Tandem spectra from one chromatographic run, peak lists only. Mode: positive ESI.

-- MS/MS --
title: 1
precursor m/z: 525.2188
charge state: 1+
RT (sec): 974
|m/z (Th)|norm. int.|
|---:|---:|
|516.7144|9|
|508.5246|14|
|507.5059|42|
|489.3919|5|
|470.2264|7|
|469.1703|100|
|467.4352|10|
|455.1674|8|
|449.4285|13|
|394.2228|9|
|393.2871|35|

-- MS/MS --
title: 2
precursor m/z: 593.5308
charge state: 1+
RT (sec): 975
|m/z (Th)|norm. int.|
|---:|---:|
|584.5915|9|
|582.7219|5|
|581.5191|6|
|576.4586|27|
|575.5770|100|
|563.4169|5|
|562.4633|11|
|557.5791|9|
|549.3969|7|
|538.1821|47|
|537.1071|9|
|517.3309|7|
|515.2557|7|
|506.1696|5|
|504.3361|6|
|451.2771|11|
|398.3974|8|
|327.2953|35|
|310.3289|35|
|296.2666|13|
|285.7430|5|
|278.2227|6|

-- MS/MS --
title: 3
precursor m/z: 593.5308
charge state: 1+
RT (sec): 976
|m/z (Th)|norm. int.|
|---:|---:|
|585.0706|5|
|576.4432|25|
|575.5695|62|
|572.0234|4|
|561.3760|7|
|558.8200|7|
|548.5354|5|
|539.4249|7|
|538.2889|35|
|535.3723|5|
|533.4197|9|
|508.3667|5|
|506.3742|14|
|481.4386|5|
|452.3586|6|
|451.0762|8|
|327.3972|36|
|318.0271|6|
|309.3141|100|
|297.2271|8|
|296.1935|18|

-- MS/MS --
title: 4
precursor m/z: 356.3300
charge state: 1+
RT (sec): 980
|m/z (Th)|norm. int.|
|---:|---:|
|339.7623|38|
|286.0103|98|
|285.3258|43|
|228.8664|43|
|192.2085|47|
|133.9163|44|
|128.0930|48|
|116.0535|100|

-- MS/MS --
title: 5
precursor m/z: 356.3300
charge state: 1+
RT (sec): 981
|m/z (Th)|norm. int.|
|---:|---:|
|340.1441|8|
|339.2918|100|
|338.2659|93|
|326.1187|14|
|321.2694|8|
|318.1945|7|
|311.2535|43|
|310.3073|16|
|300.2377|14|
|297.2924|10|
|296.2064|51|
|293.3446|9|
|284.2781|35|
|283.2665|8|
|280.2469|11|
|268.0711|15|
|267.1130|8|
|256.1429|26|
|255.1444|34|
|200.0832|10|
|198.9798|9|
|195.0424|6|

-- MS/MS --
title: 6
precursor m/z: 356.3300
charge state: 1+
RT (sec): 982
|m/z (Th)|norm. int.|
|---:|---:|
|339.2771|88|
|338.2684|100|
|325.1315|11|
|324.3239|23|
|318.2876|15|
|311.2853|85|
|310.3006|11|
|300.1948|33|
|297.2765|42|
|296.2838|64|
|293.1981|10|
|284.2934|24|
|283.2127|19|
|269.1155|17|
|268.0301|13|
|267.0569|24|
|256.1505|51|
|255.1729|17|
|250.0641|12|
|201.0755|13|
|198.9482|10|
|103.0998|16|

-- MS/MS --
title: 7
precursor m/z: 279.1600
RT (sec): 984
|m/z (Th)|norm. int.|
|---:|---:|
|262.2731|33|
|261.2384|100|
|244.1888|12|
|243.2196|31|
|233.2095|16|
|223.0547|11|
|209.2191|6|
|205.0498|60|
|195.1726|6|
|177.2193|5|
|167.1473|6|
|165.0692|6|
|163.1541|6|
|153.1765|4|
|149.0799|25|
|141.1849|5|
|137.1009|13|
|135.1440|6|
|123.0470|9|
|121.1321|9|
|109.1296|5|
|81.0458|7|

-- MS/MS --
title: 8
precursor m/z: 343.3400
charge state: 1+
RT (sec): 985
|m/z (Th)|norm. int.|
|---:|---:|
|325.2095|11|
|298.3373|7|
|297.2887|13|
|280.2444|100|
|273.2027|4|
|261.1774|41|
|247.1456|5|

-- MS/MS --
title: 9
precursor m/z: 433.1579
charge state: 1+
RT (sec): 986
|m/z (Th)|norm. int.|
|---:|---:|
|433.1551|35|
|416.4718|5|
|415.1730|8|
|377.7766|6|
|377.0898|100|
|335.1757|11|
|323.0137|4|
|321.0342|52|
|279.1302|34|
|245.0224|18|
|223.0392|11|
|215.1091|12|

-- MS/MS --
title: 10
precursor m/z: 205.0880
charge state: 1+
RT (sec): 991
|m/z (Th)|norm. int.|
|---:|---:|
|193.9648|34|
|189.9621|37|
|186.9320|35|
|185.0737|32|
|183.8822|40|
|149.1337|56|
|143.1304|31|
|135.1176|100|
|135.0578|39|
|121.1026|94|
|107.0860|35|
|106.0303|35|
|91.8712|34|

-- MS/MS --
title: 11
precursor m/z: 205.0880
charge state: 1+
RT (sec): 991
|m/z (Th)|norm. int.|
|---:|---:|
|187.1742|21|
|177.1554|8|
|164.0389|10|
|149.0625|100|
|145.1309|6|
|107.0527|4|

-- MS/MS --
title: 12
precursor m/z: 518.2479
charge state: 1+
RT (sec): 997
|m/z (Th)|norm. int.|
|---:|---:|
|509.7469|8|
|501.2708|100|
|500.3292|37|
|483.2311|5|
|480.0628|4|
|473.4086|7|
|463.3286|7|
|462.4016|12|
|461.1971|5|
|460.3853|5|
|458.4036|4|
|456.2255|6|
|455.2553|20|
|453.2201|4|
|450.2177|8|
|354.1759|5|
|322.1672|4|
|213.1124|4|

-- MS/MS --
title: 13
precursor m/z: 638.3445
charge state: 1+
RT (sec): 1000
|m/z (Th)|norm. int.|
|---:|---:|
|582.2502|100|
|581.2488|10|
|526.1870|29|
|525.1835|8|
|394.0932|8|
|393.0901|7|
|337.0294|4|

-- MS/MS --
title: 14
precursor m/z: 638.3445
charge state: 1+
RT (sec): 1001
|m/z (Th)|norm. int.|
|---:|---:|
|621.3074|20|
|582.2900|100|
|581.1703|21|

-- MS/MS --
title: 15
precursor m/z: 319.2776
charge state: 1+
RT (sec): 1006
|m/z (Th)|norm. int.|
|---:|---:|
|302.3316|35|
|301.2701|100|
|291.3452|19|
|284.2758|12|
|283.2968|25|
|263.2145|7|
|261.3283|7|
|259.2876|9|
|255.2676|5|
|249.2039|15|
|245.2181|7|
|233.1421|11|
|221.2691|6|
|195.1363|5|
|191.1360|20|
|163.1480|8|
|151.1308|17|
|135.1151|4|
|119.0717|6|
|105.1220|10|
|88.9901|8|

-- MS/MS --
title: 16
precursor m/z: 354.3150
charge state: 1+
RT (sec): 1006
|m/z (Th)|norm. int.|
|---:|---:|
|345.2345|15|
|337.3281|81|
|336.2931|100|
|324.2550|5|
|322.2211|10|
|319.2761|14|
|318.3459|37|
|312.0897|6|
|309.3278|32|
|298.1987|15|
|295.1936|6|
|285.9400|7|
|282.2034|22|
|279.2184|7|
|270.0543|5|
|267.0419|42|
|266.2181|16|
|242.1616|7|
|222.1047|10|
|212.1977|6|
|175.1427|36|
|103.1234|90|

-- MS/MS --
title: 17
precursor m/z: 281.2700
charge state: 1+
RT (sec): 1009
|m/z (Th)|norm. int.|
|---:|---:|
|264.2355|100|
|263.2060|25|
|246.2223|40|
|245.2199|7|

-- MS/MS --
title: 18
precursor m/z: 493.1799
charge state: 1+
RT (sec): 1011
|m/z (Th)|norm. int.|
|---:|---:|
|449.1506|59|
|437.0938|26|
|393.0755|93|
|369.2010|100|

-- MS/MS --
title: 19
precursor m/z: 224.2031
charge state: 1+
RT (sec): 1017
|m/z (Th)|norm. int.|
|---:|---:|
|208.0807|11|
|207.1455|100|
|206.1801|47|
|183.0536|9|
|178.1420|7|
|167.0844|6|
|166.0445|4|
|114.0870|7|

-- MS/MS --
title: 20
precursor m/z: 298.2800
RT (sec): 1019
|m/z (Th)|norm. int.|
|---:|---:|
|281.2051|100|
|280.2774|10|
|263.1930|11|

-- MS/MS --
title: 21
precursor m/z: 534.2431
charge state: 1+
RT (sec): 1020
|m/z (Th)|norm. int.|
|---:|---:|
|506.1619|90|
|435.2095|65|
|393.0913|100|
|344.3596|55|
|337.2607|66|
|245.2700|58|
|245.2504|54|
|243.0497|66|
|214.9989|76|
|211.7533|79|
|123.0652|67|
|117.0508|60|
|115.9469|67|

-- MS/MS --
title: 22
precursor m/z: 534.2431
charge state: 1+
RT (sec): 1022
|m/z (Th)|norm. int.|
|---:|---:|
|517.3497|100|
|516.5555|24|
|515.6797|8|
|506.1961|12|
|449.1401|11|

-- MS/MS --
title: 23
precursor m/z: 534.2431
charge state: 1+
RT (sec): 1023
|m/z (Th)|norm. int.|
|---:|---:|
|517.2637|100|
|516.3507|22|
|506.4314|13|
|499.3548|6|
|489.3763|6|
|471.3820|8|
|449.2430|12|

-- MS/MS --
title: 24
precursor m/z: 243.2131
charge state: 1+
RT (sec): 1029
|m/z (Th)|norm. int.|
|---:|---:|
|226.2086|9|
|225.1920|17|
|215.1892|56|
|211.1679|24|
|201.2065|64|
|187.0949|100|
|185.2289|9|
|177.1472|8|
|175.1564|27|
|173.1014|96|
|163.2049|9|
|161.0964|62|
|159.0526|83|
|147.0820|45|
|145.1148|53|
|134.9792|24|
|133.0342|23|
|131.0783|21|
|121.1085|21|
|119.1213|13|
|117.1534|11|
|109.0713|13|

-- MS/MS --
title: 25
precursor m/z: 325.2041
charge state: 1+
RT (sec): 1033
|m/z (Th)|norm. int.|
|---:|---:|
|307.1886|16|
|293.1048|100|
|269.0954|69|
|253.2083|6|
|237.1320|12|
|235.1897|4|

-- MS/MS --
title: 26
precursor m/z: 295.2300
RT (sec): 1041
|m/z (Th)|norm. int.|
|---:|---:|
|279.1913|100|
|278.1958|19|
|261.1450|21|
|243.1884|8|
|233.1657|8|

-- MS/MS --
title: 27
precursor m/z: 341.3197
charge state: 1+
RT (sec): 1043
|m/z (Th)|norm. int.|
|---:|---:|
|323.1871|6|
|299.1704|13|
|296.1888|100|
|281.1750|12|

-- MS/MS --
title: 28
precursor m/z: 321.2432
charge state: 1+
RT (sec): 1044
|m/z (Th)|norm. int.|
|---:|---:|
|321.2409|100|
|304.2301|2|
|289.2294|1|
|261.1480|1|
|245.1531|1|
|233.1556|5|
|156.1396|1|

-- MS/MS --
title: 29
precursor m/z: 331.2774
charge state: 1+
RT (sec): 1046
|m/z (Th)|norm. int.|
|---:|---:|
|315.2183|17|
|314.3281|60|
|313.2410|100|
|303.3132|16|
|299.3233|26|
|295.2533|30|
|287.3139|11|
|285.2166|10|
|278.2867|8|
|275.0566|26|
|273.3300|8|
|271.2999|14|
|261.3067|18|
|259.1695|20|
|255.0378|24|
|254.0677|8|
|253.0797|61|
|248.2232|32|
|243.2166|18|
|231.1907|12|
|203.1278|20|
|174.9926|22|

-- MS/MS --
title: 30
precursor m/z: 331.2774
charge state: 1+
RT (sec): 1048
|m/z (Th)|norm. int.|
|---:|---:|
|321.8087|5|
|315.2532|20|
|314.2857|72|
|313.3399|100|
|303.3293|14|
|300.2524|10|
|299.2532|8|
|295.2941|33|
|289.9063|5|
|287.2784|7|
|275.1923|21|
|273.1962|10|
|271.3072|16|
|259.2158|21|
|255.1129|10|
|254.1566|6|
|253.0947|54|
|248.1903|18|
|219.2318|11|
|217.2364|6|
|175.1164|6|
|108.1411|7|

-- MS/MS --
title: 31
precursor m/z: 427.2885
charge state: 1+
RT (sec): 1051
|m/z (Th)|norm. int.|
|---:|---:|
|410.3528|4|
|409.2864|29|
|391.2857|13|
|381.3625|6|
|363.3886|4|
|359.3079|7|
|358.1971|4|
|339.2782|7|
|329.2223|20|
|321.2203|6|
|315.1776|100|
|219.0994|7|

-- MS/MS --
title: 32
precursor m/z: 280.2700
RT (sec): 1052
|m/z (Th)|norm. int.|
|---:|---:|
|263.2003|100|
|262.2173|20|
|245.1789|43|
|244.2057|5|
|179.1347|5|
|170.1252|4|
|165.1937|4|
|135.0484|5|
|128.0321|5|
|127.0586|5|
|109.0775|4|

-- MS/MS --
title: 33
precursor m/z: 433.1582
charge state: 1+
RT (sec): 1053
|m/z (Th)|norm. int.|
|---:|---:|
|416.3632|5|
|415.3143|7|
|377.0801|100|
|335.1899|9|
|322.8749|4|
|321.0094|37|
|279.0900|31|
|244.9637|12|
|223.0217|12|
|215.1292|12|

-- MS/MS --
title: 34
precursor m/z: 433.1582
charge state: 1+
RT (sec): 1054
|m/z (Th)|norm. int.|
|---:|---:|
|433.1553|36|
|415.3016|8|
|377.0776|100|
|335.1710|7|
|322.9871|15|
|320.9698|54|
|279.0749|28|
|244.9770|15|
|223.0418|10|
|215.1136|10|

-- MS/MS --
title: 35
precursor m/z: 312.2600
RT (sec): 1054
|m/z (Th)|norm. int.|
|---:|---:|
|290.2678|23|
|261.0061|19|
|237.1360|22|
|206.8055|28|
|200.7646|22|
|199.2170|23|
|187.0875|21|
|172.1706|44|
|142.1601|100|

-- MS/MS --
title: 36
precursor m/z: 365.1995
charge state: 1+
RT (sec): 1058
|m/z (Th)|norm. int.|
|---:|---:|
|348.2851|28|
|347.3031|100|
|337.2401|22|
|334.3214|8|
|333.2682|19|
|329.2163|12|
|319.3364|12|
|309.0846|10|
|305.2992|24|
|301.3571|11|
|295.2366|5|
|293.2369|14|
|291.2747|15|
|277.2325|13|
|273.1686|4|
|267.2973|5|
|249.2723|9|
|247.2191|6|
|239.2128|9|
|235.2656|5|
|209.2036|13|
|207.1700|6|

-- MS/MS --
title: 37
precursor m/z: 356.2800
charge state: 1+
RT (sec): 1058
|m/z (Th)|norm. int.|
|---:|---:|
|320.2597|8|
|301.6985|5|
|292.0468|5|
|286.0137|7|
|285.0097|4|
|284.1978|6|
|266.1853|9|
|232.0824|6|
|231.0788|6|
|227.1295|100|
|165.0922|45|
|139.0760|6|
|133.0867|16|
|121.0657|32|
|96.0737|4|
|93.1311|4|

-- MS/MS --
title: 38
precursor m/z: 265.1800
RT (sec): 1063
|m/z (Th)|norm. int.|
|---:|---:|
|247.1884|81|
|233.2106|4|
|229.2302|10|
|219.2591|5|
|209.0765|100|
|205.2331|10|
|165.1692|5|
|153.1307|5|
|151.1536|5|

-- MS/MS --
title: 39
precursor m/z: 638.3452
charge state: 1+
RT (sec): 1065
|m/z (Th)|norm. int.|
|---:|---:|
|582.2511|100|
|581.2479|14|
|526.1875|27|
|525.1844|7|
|394.0928|8|
|393.0895|8|

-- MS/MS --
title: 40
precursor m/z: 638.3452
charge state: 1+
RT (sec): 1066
|m/z (Th)|norm. int.|
|---:|---:|
|621.3785|13|
|583.3389|5|
|582.2980|100|
|581.3453|15|

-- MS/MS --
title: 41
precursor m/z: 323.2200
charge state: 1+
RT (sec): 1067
|m/z (Th)|norm. int.|
|---:|---:|
|323.2233|10|
|267.1614|100|
|235.1349|6|
|211.0984|13|

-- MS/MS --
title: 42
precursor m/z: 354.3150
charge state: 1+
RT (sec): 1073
|m/z (Th)|norm. int.|
|---:|---:|
|337.2735|73|
|336.2452|69|
|326.0423|14|
|325.1288|7|
|322.2428|17|
|319.3121|9|
|318.3133|11|
|309.3429|13|
|298.2053|62|
|296.2626|35|
|295.2498|7|
|294.2159|13|
|285.2051|9|
|282.2984|17|
|281.1629|13|
|280.1593|45|
|279.0811|20|
|267.0048|15|
|263.1735|11|
|183.1692|8|
|175.0562|53|
|103.1341|100|

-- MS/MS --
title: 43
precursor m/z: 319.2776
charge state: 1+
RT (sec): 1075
|m/z (Th)|norm. int.|
|---:|---:|
|319.2810|100|
|303.2202|2|
|302.2680|12|
|301.2640|25|
|291.2249|3|
|287.1659|10|
|283.3121|3|
|273.3136|3|
|263.1521|6|
|259.1949|4|
|257.0504|2|
|235.1941|2|
|227.2673|1|
|223.2635|1|
|221.1495|1|
|219.2082|2|
|217.1891|3|
|207.1373|1|
|195.0700|2|
|151.0640|13|
|133.0846|1|
|89.1026|3|

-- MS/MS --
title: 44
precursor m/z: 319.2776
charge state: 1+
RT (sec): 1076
|m/z (Th)|norm. int.|
|---:|---:|
|302.3356|34|
|301.2586|100|
|291.2277|32|
|287.2525|81|
|283.2957|5|
|277.2276|6|
|273.2847|14|
|263.1805|26|
|255.3130|9|
|245.1292|21|
|235.1761|14|
|232.2533|6|
|219.0832|7|
|217.0884|17|
|207.1891|8|
|205.1751|7|
|193.1461|7|
|191.1766|8|
|177.1307|9|
|151.1040|49|
|133.1521|15|
|89.0764|9|

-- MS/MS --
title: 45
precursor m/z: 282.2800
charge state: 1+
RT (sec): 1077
|m/z (Th)|norm. int.|
|---:|---:|
|265.2847|100|
|264.2906|13|
|247.2472|57|
|226.1655|4|
|212.2006|5|
|156.1434|5|
|149.1445|4|

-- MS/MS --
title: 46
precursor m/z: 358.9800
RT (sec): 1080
|m/z (Th)|norm. int.|
|---:|---:|
|358.9832|100|
|283.0385|3|
|239.9707|4|
|229.9749|29|
|116.0539|49|

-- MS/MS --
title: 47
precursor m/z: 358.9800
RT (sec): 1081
|m/z (Th)|norm. int.|
|---:|---:|
|342.9243|97|
|341.2849|100|
|340.2755|73|
|329.3285|7|
|328.1189|8|
|327.2382|21|
|326.3640|8|
|323.3265|8|
|321.2903|21|
|320.2596|19|
|314.2963|23|
|313.2377|29|
|312.2258|9|
|301.3104|8|
|287.2224|10|
|283.0847|12|
|281.2086|9|
|270.1896|9|
|211.9019|32|
|201.0822|10|
|149.0158|8|
|116.0865|9|

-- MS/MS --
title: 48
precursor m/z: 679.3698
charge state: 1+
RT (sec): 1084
|m/z (Th)|norm. int.|
|---:|---:|
|662.3796|71|
|661.5314|51|
|649.9489|33|
|635.2116|24|
|621.2598|84|
|603.4573|59|
|551.3580|37|
|508.0493|24|
|487.2768|21|
|468.2375|35|
|436.5174|22|
|382.2408|100|
|368.2253|46|
|366.1701|65|
|352.2039|38|
|350.2622|66|
|336.2375|76|
|334.3432|50|
|320.1930|42|
|280.1632|24|
|266.1377|85|
|194.0193|21|

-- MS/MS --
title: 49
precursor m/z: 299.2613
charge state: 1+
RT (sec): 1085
|m/z (Th)|norm. int.|
|---:|---:|
|282.2178|100|
|281.2363|23|
|264.2854|14|
|263.2628|4|

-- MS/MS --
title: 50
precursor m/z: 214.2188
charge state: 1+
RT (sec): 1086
|m/z (Th)|norm. int.|
|---:|---:|
|209.9686|8|
|197.1451|37|
|182.2147|31|
|181.0829|5|
|172.9900|6|
|172.2096|18|
|168.1197|10|
|167.1908|6|
|163.1427|5|
|158.0058|100|
|156.1468|4|
|140.1584|17|
|125.0980|5|
|116.1197|35|

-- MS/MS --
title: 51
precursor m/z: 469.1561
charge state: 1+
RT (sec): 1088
|m/z (Th)|norm. int.|
|---:|---:|
|460.9387|7|
|460.3253|6|
|452.3512|100|
|451.3634|59|
|450.3600|5|
|439.1647|70|
|433.4008|6|
|423.2757|9|
|413.0849|4|
|409.2897|4|
|401.0642|5|
|397.3221|16|
|383.0850|22|
|375.2213|10|
|235.1047|8|

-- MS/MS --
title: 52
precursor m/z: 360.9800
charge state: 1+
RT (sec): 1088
|m/z (Th)|norm. int.|
|---:|---:|
|360.9806|93|
|241.9684|6|
|231.9729|41|
|229.9750|10|
|118.0497|7|
|117.0574|8|
|116.0540|100|

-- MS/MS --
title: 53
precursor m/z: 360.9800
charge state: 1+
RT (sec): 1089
|m/z (Th)|norm. int.|
|---:|---:|
|360.9805|100|
|344.1143|5|
|343.3305|24|
|342.7002|6|
|333.3574|4|
|331.1594|3|
|329.2716|10|
|325.1020|5|
|319.1202|20|
|317.3434|4|
|315.3094|7|
|305.0978|71|
|301.1578|4|
|285.0876|10|
|265.1909|4|
|213.9720|7|
|117.0875|13|
|116.0322|27|
|89.1033|3|

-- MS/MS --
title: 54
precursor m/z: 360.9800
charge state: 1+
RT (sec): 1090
|m/z (Th)|norm. int.|
|---:|---:|
|344.3266|5|
|343.2323|43|
|342.3770|8|
|333.3708|5|
|329.3099|9|
|328.1321|13|
|325.3120|12|
|319.2057|22|
|315.2633|11|
|305.0991|100|
|301.2076|10|
|297.3185|5|
|289.9280|11|
|287.0945|5|
|285.1244|13|
|284.1495|10|
|213.9518|20|
|207.1501|5|
|149.0553|6|
|117.0257|29|
|115.9944|83|
|88.0964|7|

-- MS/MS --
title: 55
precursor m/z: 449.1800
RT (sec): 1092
|m/z (Th)|norm. int.|
|---:|---:|
|432.2822|10|
|431.3692|14|
|419.1424|9|
|418.1836|14|
|394.0518|5|
|393.0481|100|
|392.0869|19|
|391.0718|5|
|362.1616|7|
|337.1410|8|
|336.0180|9|
|177.0616|7|

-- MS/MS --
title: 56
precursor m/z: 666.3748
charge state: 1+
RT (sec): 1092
|m/z (Th)|norm. int.|
|---:|---:|
|621.3148|100|
|565.2524|15|
|509.1890|35|
|453.1263|6|
|433.1570|5|
|335.1797|11|
|279.1167|8|
|271.2072|6|

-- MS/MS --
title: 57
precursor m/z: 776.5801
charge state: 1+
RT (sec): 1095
|m/z (Th)|norm. int.|
|---:|---:|
|776.5892|22|
|759.7365|35|
|758.9543|22|
|758.0338|20|
|712.5991|75|
|695.5790|31|
|579.5507|23|
|521.1370|34|
|465.4430|28|
|407.3174|20|
|405.2854|55|
|349.2834|19|
|347.2405|100|
|329.2262|31|
|291.1675|37|
|289.1526|48|
|271.0874|55|
|251.2207|20|
|233.1743|49|
|231.0726|61|
|175.0459|32|
|173.1134|28|

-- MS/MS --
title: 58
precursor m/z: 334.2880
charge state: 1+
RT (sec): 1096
|m/z (Th)|norm. int.|
|---:|---:|
|317.2494|100|
|316.2665|35|

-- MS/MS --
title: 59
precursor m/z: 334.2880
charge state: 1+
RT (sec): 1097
|m/z (Th)|norm. int.|
|---:|---:|
|317.3118|100|
|316.3678|74|
|306.3645|5|
|305.1776|6|
|304.3538|8|
|302.2207|7|
|299.2628|5|
|298.3454|18|
|293.1364|5|
|291.1356|5|
|281.2970|8|
|278.2953|18|
|275.2958|10|
|265.1408|6|
|261.2699|5|
|260.2411|12|
|255.1183|6|
|220.0915|7|
|206.1817|5|
|190.2066|7|
|173.0536|7|
|151.1812|9|

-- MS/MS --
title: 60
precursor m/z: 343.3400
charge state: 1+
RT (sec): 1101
|m/z (Th)|norm. int.|
|---:|---:|
|325.2231|100|
|313.0483|14|
|311.2699|7|
|308.2684|5|
|307.2303|9|
|298.3435|49|
|280.2568|50|
|271.1907|77|
|243.0717|16|
|191.1281|4|

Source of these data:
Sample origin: Mus musculus
Instrument: LTQ Orbitrap Velos
Preparation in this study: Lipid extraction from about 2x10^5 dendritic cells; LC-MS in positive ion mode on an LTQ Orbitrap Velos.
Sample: method: lipidomics, positive mode, LTQ Orbitrap Velos; material: dendritic cells; time: 0 h; treatment: untreated
Title: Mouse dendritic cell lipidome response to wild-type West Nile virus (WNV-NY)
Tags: omics, proteomics, West Nile virus
